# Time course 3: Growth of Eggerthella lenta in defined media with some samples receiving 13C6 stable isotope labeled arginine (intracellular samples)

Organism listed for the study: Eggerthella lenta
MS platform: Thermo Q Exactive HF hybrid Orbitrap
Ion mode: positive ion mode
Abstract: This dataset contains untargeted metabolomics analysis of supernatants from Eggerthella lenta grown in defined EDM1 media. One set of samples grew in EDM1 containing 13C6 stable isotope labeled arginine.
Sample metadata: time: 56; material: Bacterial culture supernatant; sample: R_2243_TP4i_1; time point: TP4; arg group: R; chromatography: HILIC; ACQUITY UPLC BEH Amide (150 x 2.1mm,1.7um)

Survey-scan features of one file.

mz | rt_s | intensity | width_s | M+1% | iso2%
158.949 | 62 | 5.9e5 | 2 | - | -
83.060 | 62 | 5.8e5 | 1 | - | -
244.867 | 62 | 5.6e5 | 3 | - | -
166.123 | 62 | 5.1e5 | 2 | - | -
122.964 | 62 | 4.7e5 | 1 | - | -
88.112 | 62 | 4.5e5 | 2 | - | -
300.898 | 62 | 3.0e5 | 3 | - | -
155.974 | 62 | 2.2e5 | 7 | - | -
141.954 | 63 | 7.3e5 | 3 | - | -
276.181 | 63 | 7.1e5 | 2 | - | -
141.952 | 63 | 6.6e5 | 8 | - | -
464.723 | 63 | 6.1e5 | 5 | - | -
291.885 | 63 | 6.0e5 | 6 | - | -
138.092 | 63 | 5.4e5 | 5 | - | -
214.069 | 63 | 5.3e5 | 2 | - | -
182.962 | 63 | 5.2e5 | 3 | - | -
290.197 | 63 | 4.5e5 | 2 | - | -
96.972 | 63 | 4.2e5 | 16 | - | -
405.825 | 63 | 4.0e5 | 5 | - | -
302.197 | 63 | 3.9e5 | 2 | - | -
366.798 | 63 | 3.4e5 | 3 | - | -
288.181 | 63 | 2.9e5 | 3 | - | -
117.980 | 63 | 2.8e5 | 3 | - | -
141.927 | 63 | 2.6e5 | 8 | - | -
316.797 | 63 | 2.5e5 | 3 | - | -
390.797 | 63 | 2.5e5 | 3 | - | -
336.327 | 63 | 2.4e5 | 3 | - | -
357.824 | 63 | 2.3e5 | 3 | - | -
154.967 | 63 | 2.3e5 | 3 | - | -
320.243 | 63 | 2.2e5 | 3 | - | -
141.948 | 63 | 2.1e5 | 11 | - | -
144.957 | 63 | 2.1e5 | 9 | - | -
424.363 | 63 | 1.9e5 | 5 | - | -
536.728 | 63 | 1.8e5 | 3 | - | -
407.824 | 63 | 1.7e5 | 3 | - | -
462.727 | 63 | 1.6e5 | 3 | - | -
91.054 | 64 | 6.6e5 | 3 | - | -
281.138 | 64 | 6.0e5 | 2 | - | -
141.965 | 64 | 5.7e5 | 16 | - | -
207.160 | 64 | 5.6e5 | 2 | - | -
114.956 | 64 | 5.6e5 | 5 | - | -
107.070 | 64 | 5.5e5 | 3 | - | -
112.956 | 64 | 5.4e5 | 17 | - | -
116.972 | 64 | 4.8e5 | 4 | - | -
133.960 | 64 | 4.7e5 | 4 | - | -
98.969 | 64 | 4.5e5 | 6 | - | -
107.086 | 64 | 4.5e5 | 3 | - | -
135.081 | 64 | 4.2e5 | 3 | - | -
100.957 | 64 | 4.0e5 | 3 | - | -
96.961 | 64 | 3.8e5 | 9 | - | -
145.979 | 64 | 3.7e5 | 5 | - | -
108.058 | 64 | 3.4e5 | 4 | - | -
126.968 | 64 | 3.3e5 | 3 | - | -
431.824 | 64 | 3.2e5 | 13 | - | -
164.107 | 64 | 3.0e5 | 3 | - | -
226.144 | 64 | 3.0e5 | 3 | - | -
136.076 | 64 | 2.9e5 | 2 | - | -
484.385 | 64 | 2.9e5 | 3 | - | -
88.932 | 64 | 2.6e5 | 9 | - | -
181.123 | 64 | 2.5e5 | 5 | - | -
101.060 | 64 | 2.5e5 | 5 | - | -
141.990 | 64 | 2.3e5 | 6 | - | -
116.952 | 64 | 2.3e5 | 4 | - | -
435.820 | 64 | 1.8e5 | 13 | - | -
199.133 | 64 | 6.7e5 | 2 | - | -
142.991 | 64 | 5.9e5 | 17 | - | -
273.254 | 64 | 5.5e5 | 3 | - | -
141.964 | 64 | 5.4e5 | 8 | - | -
130.123 | 64 | 5.4e5 | 2 | - | -
590.427 | 64 | 4.5e5 | 2 | - | -
105.070 | 64 | 3.3e5 | 4 | - | -
121.101 | 64 | 3.0e5 | 5 | - | -
89.940 | 64 | 2.4e5 | 13 | - | -
394.794 | 64 | 1.7e5 | 3 | - | -
144.988 | 65 | 3.0e5 | 3 | - | -
542.427 | 65 | 1.7e5 | 3 | - | -
288.217 | 65 | 1.6e5 | 3 | - | -
183.031 | 65 | 1.4e5 | 2 | - | -
294.191 | 65 | 6.1e5 | 2 | - | -
246.170 | 65 | 5.7e5 | 3 | - | -
214.180 | 65 | 4.9e5 | 3 | - | -
185.989 | 65 | 3.5e5 | 52 | - | -
434.822 | 65 | 2.9e5 | 7 | - | -
332.911 | 65 | 2.5e5 | 16 | - | -
202.123 | 65 | 1.6e5 | 4 | - | -
182.970 | 65 | 1.4e5 | 16 | - | -
790.589 | 66 | 7.1e5 | 2 | - | -
227.164 | 66 | 6.6e5 | 2 | - | -
200.164 | 66 | 6.2e5 | 3 | - | -
274.201 | 66 | 5.8e5 | 3 | - | -
348.238 | 66 | 3.7e5 | 4 | - | -
143.963 | 66 | 3.1e5 | 15 | - | -
211.133 | 66 | 3.1e5 | 5 | - | -
334.223 | 66 | 2.4e5 | 5 | - | -
268.212 | 66 | 2.0e5 | 4 | - | -
326.378 | 67 | 7.3e5 | 1 | - | -
64.075 | 67 | 7.3e5 | 1 | - | -
97.065 | 67 | 7.2e5 | 2 | - | -
237.233 | 67 | 7.1e5 | 3 | - | -
216.196 | 67 | 6.8e5 | 1 | - | -
718.584 | 67 | 6.6e5 | 1 | - | -
704.569 | 67 | 6.2e5 | 1 | - | -
237.170 | 67 | 6.0e5 | 1 | - | -
364.233 | 67 | 5.9e5 | 2 | - | -
281.295 | 67 | 5.9e5 | 2 | - | -
172.133 | 67 | 5.6e5 | 3 | - | -
353.353 | 67 | 5.6e5 | 2 | - | -
95.086 | 67 | 5.6e5 | 3 | - | -
477.359 | 67 | 5.5e5 | 2 | - | -
384.348 | 67 | 5.5e5 | 1 | - | -
492.365 | 67 | 5.1e5 | 1 | - | -
419.317 | 67 | 4.9e5 | 3 | - | -
115.075 | 67 | 4.7e5 | 3 | - | -
117.091 | 67 | 4.4e5 | 3 | - | -
514.378 | 67 | 3.6e5 | 2 | - | -
109.101 | 67 | 3.4e5 | 3 | - | -
84.081 | 67 | 3.2e5 | 22 | - | -
155.107 | 67 | 3.0e5 | 3 | - | -
433.332 | 67 | 3.0e5 | 2 | - | -
112.076 | 67 | 3.0e5 | 9 | - | -
499.371 | 67 | 2.9e5 | 2 | - | -
224.128 | 67 | 2.9e5 | 4 | - | -
141.091 | 67 | 2.9e5 | 3 | - | -
137.096 | 67 | 2.8e5 | 2 | - | -
320.207 | 67 | 2.7e5 | 2 | - | -
442.336 | 67 | 2.3e5 | 4 | - | -
182.118 | 67 | 2.0e5 | 4 | - | -
111.081 | 67 | 2.0e5 | 6 | - | -
99.044 | 67 | 1.9e5 | 5 | - | -
113.060 | 67 | 1.9e5 | 5 | - | -
258.279 | 67 | 7.5e5 | 2 | - | -
286.274 | 67 | 7.4e5 | 2 | - | -
130.159 | 67 | 7.0e5 | 2 | - | -
330.300 | 67 | 6.8e5 | 2 | - | -
314.306 | 67 | 6.6e5 | 2 | - | -
184.134 | 67 | 6.6e5 | 3 | - | -
325.322 | 67 | 6.3e5 | 2 | - | -
313.321 | 67 | 6.0e5 | 1 | - | -
99.512 | 67 | 6.0e5 | 6 | - | -
73.065 | 67 | 5.6e5 | 3 | - | -
289.249 | 67 | 5.6e5 | 2 | - | -
309.327 | 67 | 5.1e5 | 3 | - | -
400.342 | 67 | 4.9e5 | 3 | - | -
448.233 | 67 | 4.8e5 | 2 | - | -
182.190 | 67 | 4.7e5 | 3 | - | -
485.356 | 67 | 4.3e5 | 3 | - | -
163.991 | 67 | 4.0e5 | 3 | - | -
111.968 | 67 | 3.9e5 | 17 | - | -
128.071 | 67 | 3.8e5 | 4 | - | -
154.990 | 67 | 3.7e5 | 4 | - | -
272.295 | 67 | 3.7e5 | 2 | - | -
97.514 | 67 | 3.6e5 | 3 | - | -
226.165 | 67 | 3.6e5 | 1 | - | -
270.316 | 67 | 3.5e5 | 2 | - | -
99.014 | 67 | 3.2e5 | 3 | - | -
314.015 | 67 | 2.8e5 | 7 | - | -
141.950 | 67 | 2.7e5 | 8 | - | -
115.087 | 67 | 2.6e5 | 12 | - | -
170.027 | 67 | 2.4e5 | 6 | - | -
185.984 | 67 | 2.3e5 | 47 | - | -
137.988 | 67 | 2.2e5 | 15 | - | -
507.871 | 67 | 2.2e5 | 2 | - | -
304.892 | 67 | 2.0e5 | 3 | - | -
313.929 | 67 | 1.8e5 | 7 | - | -
274.274 | 67 | 1.8e5 | 5 | - | -
220.133 | 67 | 1.6e5 | 6 | - | -
114.964 | 67 | 1.5e5 | 17 | - | -
197.001 | 67 | 1.4e5 | 15 | - | -
221.175 | 68 | 7.4e5 | 2 | - | -
210.059 | 68 | 6.9e5 | 6 | - | -
181.026 | 68 | 5.8e5 | 2 | - | -
503.322 | 68 | 5.6e5 | 2 | - | -
230.176 | 68 | 4.6e5 | 4 | - | -
592.373 | 68 | 4.3e5 | 2 | - | -
111.020 | 68 | 4.1e5 | 6 | - | -
105.045 | 68 | 3.6e5 | 10 | - | -
114.055 | 68 | 3.5e5 | 7 | - | -
212.165 | 68 | 3.5e5 | 4 | - | -
198.053 | 68 | 3.2e5 | 2 | - | -
120.081 | 68 | 2.8e5 | 7 | - | -
164.107 | 68 | 1.0e5 | 4 | - | -
223.155 | 69 | 3.9e5 | 3 | - | -
90.055 | 69 | 3.8e5 | 65 | - | -
130.086 | 69 | 3.5e5 | 9 | - | -
214.972 | 69 | 3.1e5 | 5 | - | -
95.049 | 69 | 2.6e5 | 10 | - | -
166.098 | 69 | 2.3e5 | 3 | - | -
77.037 | 69 | 1.9e5 | 11 | - | -
143.082 | 69 | 1.2e5 | 6 | - | -
234.115 | 69 | 1.1e5 | 6 | - | -
410.803 | 69 | 1.1e5 | 6 | - | -
144.950 | 69 | 9.8e4 | 19 | - | -
78.042 | 69 | 9.1e4 | 6 | - | -
97.076 | 69 | 8.6e4 | 41 | - | -
241.228 | 69 | 8.2e4 | 5 | - | -
73.084 | 69 | 8.0e4 | 5 | - | -
97.040 | 69 | 7.7e4 | 5 | - | -
144.971 | 69 | 7.6e4 | 3 | - | -
288.199 | 69 | 7.2e4 | 8 | - | -
157.170 | 69 | 6.8e4 | 6 | - | -
